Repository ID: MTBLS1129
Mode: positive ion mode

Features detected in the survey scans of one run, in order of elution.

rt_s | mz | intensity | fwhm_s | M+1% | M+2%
81 | 199.552 | 6.9e3 | 6 | - | -
81 | 279.089 | 7.4e3 | 3 | - | -
81 | 123.011 | 6.6e3 | 3 | - | -
81 | 252.994 | 4.2e3 | 3 | - | -
81 | 268.965 | 3.9e3 | 3 | - | -
81 | 216.047 | 3.8e3 | 3 | - | -
81 | 369.016 | 3.7e3 | 4 | - | -
81 | 208.555 | 3.6e3 | 3 | - | -
81 | 167.003 | 1.9e4 | 5 | - | -
81 | 197.029 | 1.2e4 | 4 | - | -
81 | 429.037 | 1.0e4 | 4 | 17 | -
81 | 239.066 | 8.8e3 | 3 | 23 | -
81 | 297.081 | 8.3e3 | 3 | - | -
81 | 141.022 | 7.9e3 | 2 | - | -
81 | 315.090 | 7.0e3 | 3 | - | -
81 | 105.535 | 5.3e3 | 5 | - | -
81 | 399.040 | 5.1e3 | 3 | - | -
81 | 194.018 | 4.9e3 | 5 | - | -
81 | 214.531 | 4.8e3 | 4 | - | -
81 | 242.008 | 4.5e3 | 3 | - | -
81 | 342.051 | 4.0e3 | 3 | - | -
81 | 398.094 | 4.0e3 | 5 | - | -
81 | 150.040 | 3.9e3 | 3 | - | -
82 | 313.058 | 2.4e4 | 3 | 13 | -
82 | 258.041 | 2.1e4 | 3 | 19 | -
82 | 515.075 | 1.6e4 | 3 | 19 | 5
82 | 102.015 | 1.4e4 | 5 | - | -
82 | 282.982 | 1.3e4 | 5 | - | -
82 | 203.024 | 1.3e4 | 4 | - | -
82 | 466.984 | 1.2e4 | 4 | 15 | 9
82 | 353.050 | 1.0e4 | 3 | 19 | -
82 | 200.985 | 9.7e3 | 5 | - | -
82 | 129.054 | 9.7e3 | 3 | - | -
82 | 415.022 | 9.4e3 | 4 | 18 | -
82 | 124.991 | 9.1e3 | 5 | - | -
82 | 104.518 | 8.2e3 | 5 | - | -
82 | 208.027 | 5.6e3 | 4 | - | -
82 | 191.028 | 5.3e3 | 5 | - | -
82 | 248.007 | 5.3e3 | 5 | - | -
82 | 240.029 | 5.0e3 | 3 | 23 | -
82 | 111.018 | 4.5e3 | 5 | - | -
82 | 170.080 | 4.4e3 | 4 | - | -
82 | 307.032 | 4.2e3 | 2 | - | -
82 | 499.093 | 4.1e3 | 3 | - | -
82 | 295.047 | 3.8e3 | 4 | - | -
82 | 325.997 | 3.7e3 | 3 | 29 | -
82 | 329.030 | 3.3e3 | 3 | - | -
82 | 113.523 | 2.3e4 | 5 | - | -
82 | 169.047 | 2.0e4 | 5 | - | -
82 | 215.041 | 1.7e4 | 4 | - | -
82 | 135.039 | 1.7e4 | 3 | - | -
82 | 93.010 | 1.4e4 | 5 | - | -
82 | 157.033 | 1.1e4 | 4 | 16 | -
82 | 249.036 | 9.8e3 | 2 | - | -
82 | 350.043 | 8.4e3 | 3 | 29 | -
82 | 213.006 | 7.0e3 | 5 | 15 | -
82 | 228.069 | 6.5e3 | 3 | - | -
82 | 432.011 | 4.5e3 | 4 | - | -
82 | 149.045 | 4.2e3 | 3 | - | -
82 | 228.978 | 4.2e3 | 4 | - | -
82 | 451.012 | 4.0e3 | 4 | 32 | -
82 | 208.559 | 3.8e3 | 5 | - | -
82 | 122.529 | 1.2e4 | 5 | - | -
82 | 210.059 | 6.7e3 | 5 | - | -
82 | 84.005 | 4.1e3 | 4 | - | -
83 | 314.969 | 1.2e4 | 7 | - | -
85 | 255.945 | 5.2e3 | 2 | - | -
85 | 112.978 | 5.1e3 | 23 | - | -
85 | 130.016 | 3.4e3 | 7 | - | -
86 | 257.148 | 1.6e4 | 6 | - | -
86 | 218.977 | 3.6e3 | 2 | - | -
86 | 257.979 | 4.7e3 | 3 | - | -
86 | 126.995 | 3.5e3 | 2 | - | -
87 | 275.172 | 4.2e3 | 5 | - | -
87 | 176.553 | 3.4e3 | 13 | - | -
88 | 306.079 | 7.5e3 | 8 | - | -
88 | 255.006 | 3.3e3 | 5 | - | -
88 | 257.975 | 5.6e3 | 7 | - | -
88 | 145.005 | 3.5e3 | 6 | - | -
88 | 272.933 | 4.2e3 | 8 | - | -
89 | 152.056 | 2.0e4 | 5 | - | -
89 | 159.027 | 1.2e4 | 9 | - | -
89 | 229.152 | 6.5e3 | 7 | - | -
89 | 255.942 | 6.4e3 | 6 | - | -
89 | 139.987 | 4.6e3 | 39 | - | -
89 | 371.049 | 4.0e3 | 5 | 23 | -
90 | 353.039 | 1.0e4 | 6 | 17 | -
90 | 220.999 | 8.0e3 | 7 | - | -
90 | 119.034 | 3.4e3 | 6 | - | -
90 | 255.010 | 3.4e3 | 2 | - | -
91 | 141.000 | 2.2e4 | 1 | - | -
91 | 198.940 | 1.7e4 | 1 | - | -
91 | 77.038 | 1.6e4 | 2 | - | -
91 | 318.877 | 1.4e4 | 3 | - | -
91 | 100.111 | 1.2e4 | 2 | - | -
91 | 136.074 | 1.1e4 | 2 | - | -
91 | 231.907 | 1.1e4 | 22 | - | -
91 | 220.874 | 1.1e4 | 2 | - | -
91 | 188.916 | 1.0e4 | 2 | - | -
91 | 259.989 | 7.1e3 | 1 | - | -
